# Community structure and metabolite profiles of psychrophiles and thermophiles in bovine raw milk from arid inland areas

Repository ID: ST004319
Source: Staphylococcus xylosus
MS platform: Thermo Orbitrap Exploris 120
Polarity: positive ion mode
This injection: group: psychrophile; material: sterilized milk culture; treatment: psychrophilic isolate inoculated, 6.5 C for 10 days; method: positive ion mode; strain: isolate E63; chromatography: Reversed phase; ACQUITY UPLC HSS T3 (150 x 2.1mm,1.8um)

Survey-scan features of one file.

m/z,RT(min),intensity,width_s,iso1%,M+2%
843.813,6.88,2.2e5,6,-,-
862.231,6.88,2.1e5,6,-,-
862.032,6.88,1.9e5,4,-,-
496.474,6.88,1.7e5,3,-,-
785.664,6.88,1.7e5,18,-,-
957.630,6.88,1.4e5,4,-,-
374.306,6.88,2.0e5,2,-,-
368.265,6.88,1.9e5,8,-,-
340.348,6.88,1.9e5,11,-,-
565.567,6.88,1.1e5,3,-,-
411.328,6.89,4.1e5,5,34,-
349.274,6.89,3.5e5,6,-,-
367.246,6.89,3.1e5,3,-,-
544.342,6.89,1.7e5,9,-,-
204.619,6.89,1.7e5,4,-,-
181.988,6.89,1.3e5,2,-,-
548.363,6.89,3.7e5,18,-,-
600.469,6.89,2.0e5,8,-,-
496.422,6.89,1.5e5,5,-,-
658.511,6.89,1.5e5,9,-,-
299.062,6.89,1.3e5,1,-,-
410.816,6.90,4.0e5,18,-,-
469.426,6.90,3.8e5,6,-,-
753.549,6.90,3.1e5,15,-,-
539.130,6.90,2.2e5,2,-,-
522.119,6.90,1.9e5,3,-,-
971.458,6.90,1.8e5,4,-,-
844.110,6.90,1.8e5,3,-,-
316.285,6.90,1.5e5,11,-,-
814.636,6.90,1.4e5,3,-,-
464.359,6.90,1.3e5,2,-,-
399.347,6.90,1.1e5,2,-,-
170.118,6.90,3.7e5,3,-,-
172.133,6.90,3.3e5,3,-,-
153.091,6.90,2.1e5,2,-,-
364.204,6.90,1.6e5,2,-,-
971.209,6.90,1.1e5,2,-,-
327.253,6.90,1.1e5,1,-,-
330.301,6.91,4.0e5,3,-,-
492.294,6.91,3.6e5,3,-,-
548.864,6.91,3.2e5,11,-,-
862.824,6.91,3.0e5,7,-,-
850.022,6.91,2.2e5,3,-,-
614.184,6.91,2.0e5,2,-,-
972.698,6.91,1.7e5,3,-,-
537.536,6.91,1.6e5,8,-,-
376.204,6.91,1.5e5,3,-,-
562.112,6.91,1.4e5,1,-,-
933.503,6.91,1.2e5,4,-,-
424.365,6.91,1.1e5,3,-,-
853.004,6.91,2.4e5,3,-,-
714.234,6.91,2.2e5,9,-,-
855.019,6.91,2.1e5,2,-,-
381.410,6.91,1.9e5,10,-,-
706.632,6.91,1.8e5,6,-,-
862.432,6.91,1.8e5,3,-,-
538.621,6.91,1.7e5,16,-,-
849.000,6.91,1.7e5,2,-,-
584.474,6.91,1.6e5,4,-,-
244.264,6.91,1.6e5,3,-,-
547.341,6.91,1.5e5,3,-,-
628.500,6.91,1.3e5,3,-,-
398.843,6.91,1.2e5,3,-,-
367.765,6.92,4.4e5,18,-,-
597.395,6.92,4.0e5,20,-,-
666.507,6.92,3.0e5,13,-,-
617.515,6.92,2.5e5,26,-,-
138.995,6.92,2.1e5,7,-,-
914.780,6.92,1.9e5,12,-,-
905.573,6.92,1.8e5,8,-,-
337.274,6.92,1.7e5,9,-,-
902.583,6.92,1.6e5,3,-,-
766.532,6.92,1.6e5,2,-,-
441.375,6.92,1.1e5,2,-,-
713.235,6.92,2.5e5,12,-,-
862.623,6.92,1.7e5,2,-,-
631.582,6.92,1.4e5,1,-,-
910.557,6.92,1.3e5,3,-,-
721.509,6.93,3.2e5,5,73,-
861.830,6.93,2.6e5,2,-,-
863.424,6.93,2.4e5,6,-,-
798.319,6.93,2.3e5,3,-,-
110.518,6.93,2.2e5,5,-,-
480.515,6.93,1.7e5,14,-,-
103.956,6.93,1.5e5,2,-,-
321.316,6.93,1.5e5,2,-,-
651.146,6.93,1.5e5,2,-,-
368.425,6.93,1.5e5,3,-,-
614.159,6.93,1.5e5,2,-,-
768.636,6.93,1.5e5,5,-,-
342.374,6.93,1.3e5,2,-,-
544.842,6.93,2.3e5,11,-,-
452.484,6.93,1.8e5,4,-,-
385.725,6.93,1.8e5,9,-,-
239.149,6.93,1.6e5,2,-,-
847.018,6.93,4.0e5,4,-,-
764.521,6.93,2.6e5,12,-,-
539.165,6.93,2.4e5,28,-,-
914.549,6.93,1.3e5,2,-,-
286.275,6.94,2.4e5,6,-,-
376.322,6.94,2.2e5,5,-,-
848.609,6.94,2.0e5,5,-,-
542.427,6.94,1.9e5,5,-,-
783.809,6.94,1.7e5,2,-,-
886.742,6.94,1.5e5,6,-,-
655.609,6.94,1.3e5,3,-,-
683.434,6.94,1.8e5,2,-,-
180.990,6.94,1.7e5,21,-,-
721.477,6.94,1.5e5,4,-,-
118.528,6.95,2.8e5,24,-,-
781.965,6.95,2.7e5,11,-,-
876.564,6.95,2.1e5,9,-,-
780.570,6.95,1.8e5,1,-,-
399.309,6.95,1.7e5,7,-,-
690.197,6.95,1.5e5,10,-,-
371.352,6.95,1.4e5,1,-,-
189.081,6.95,1.3e5,2,-,-
946.743,6.95,2.5e5,5,-,-
346.750,6.95,2.3e5,21,-,-
137.988,6.95,1.8e5,13,-,-
784.582,6.95,1.4e5,2,-,-
678.479,6.96,3.4e5,5,47,-
163.991,6.96,2.9e5,33,-,-
353.342,6.96,2.5e5,5,-,-
230.248,6.96,1.4e5,2,-,-
556.156,6.96,1.9e5,2,-,-
520.140,6.96,1.7e5,2,-,-
498.400,6.97,1.8e5,4,-,-
326.343,6.97,1.4e5,3,-,-
598.398,6.97,2.4e5,8,-,-
778.358,6.97,2.0e5,3,-,-
844.110,6.97,1.8e5,2,142,-
460.409,6.97,1.7e5,2,-,-
844.210,6.97,1.7e5,1,-,-
421.733,6.97,1.6e5,4,-,-
722.448,6.97,1.5e5,5,-,-
124.081,6.97,1.4e5,2,-,-
370.405,6.97,1.3e5,2,-,-
415.304,6.98,2.9e5,3,-,-
931.437,6.98,2.7e5,4,-,-
639.409,6.98,2.6e5,4,-,-
152.995,6.98,2.3e5,31,-,-
484.473,6.98,2.3e5,4,-,-
454.375,6.98,2.2e5,3,-,-
972.449,6.98,2.2e5,3,-,-
456.822,6.98,2.2e5,7,-,-
459.330,6.98,1.9e5,3,-,-
170.118,6.98,1.7e5,3,-,-
496.422,6.98,1.6e5,3,-,-
655.268,6.98,1.6e5,3,-,-
199.181,6.98,1.4e5,2,-,-
549.367,6.98,1.3e5,2,-,-
451.173,6.98,1.3e5,2,-,-
106.062,6.98,1.2e5,11,-,-
850.222,6.98,3.5e5,7,-,-
277.679,6.98,2.5e5,3,-,-
932.686,6.98,2.5e5,4,-,-
535.355,6.98,2.3e5,19,-,-
862.232,6.98,2.1e5,2,-,-
600.469,6.98,2.0e5,4,-,-
594.159,6.98,1.9e5,20,-,-
122.097,6.98,1.9e5,6,-,-
316.322,6.98,1.8e5,3,-,-
938.782,6.98,1.8e5,9,-,-
155.994,6.98,1.7e5,4,-,-
188.128,6.99,3.1e5,2,-,-
371.278,6.99,3.1e5,3,-,-
244.264,6.99,1.3e5,2,-,-
561.112,6.99,4.0e5,4,-,-
864.015,6.99,3.3e5,5,-,-
846.817,6.99,2.5e5,3,-,-
853.199,6.99,2.5e5,5,-,-
410.348,6.99,2.1e5,3,-,-
861.832,6.99,1.9e5,2,-,-
844.013,6.99,1.9e5,4,-,-
974.773,6.99,1.6e5,3,-,-
299.062,6.99,1.5e5,1,-,-
369.392,6.99,1.4e5,4,-,-
109.101,6.99,1.3e5,3,-,-
595.383,7.00,3.5e5,3,-,-
327.251,7.00,2.6e5,7,-,-
401.219,7.00,2.4e5,13,-,-
647.461,7.00,2.4e5,40,-,-
687.501,7.00,2.3e5,5,-,-
891.698,7.00,2.0e5,8,-,-
920.740,7.00,1.8e5,10,-,-
101.747,7.00,1.7e5,13,-,-
406.330,7.00,1.7e5,11,-,-
779.550,7.00,1.3e5,3,-,-
503.377,7.00,2.3e5,3,-,-
621.711,7.00,2.1e5,2,-,-
383.368,7.00,1.9e5,24,-,-
207.018,7.00,1.9e5,20,-,-
706.633,7.00,1.7e5,2,-,-
111.522,7.01,2.8e5,3,-,-
682.635,7.01,2.4e5,34,-,-
902.585,7.01,1.7e5,3,-,-
314.333,7.01,3.3e5,7,-,-
859.818,7.01,2.9e5,3,-,-
298.274,7.01,2.7e5,3,-,-
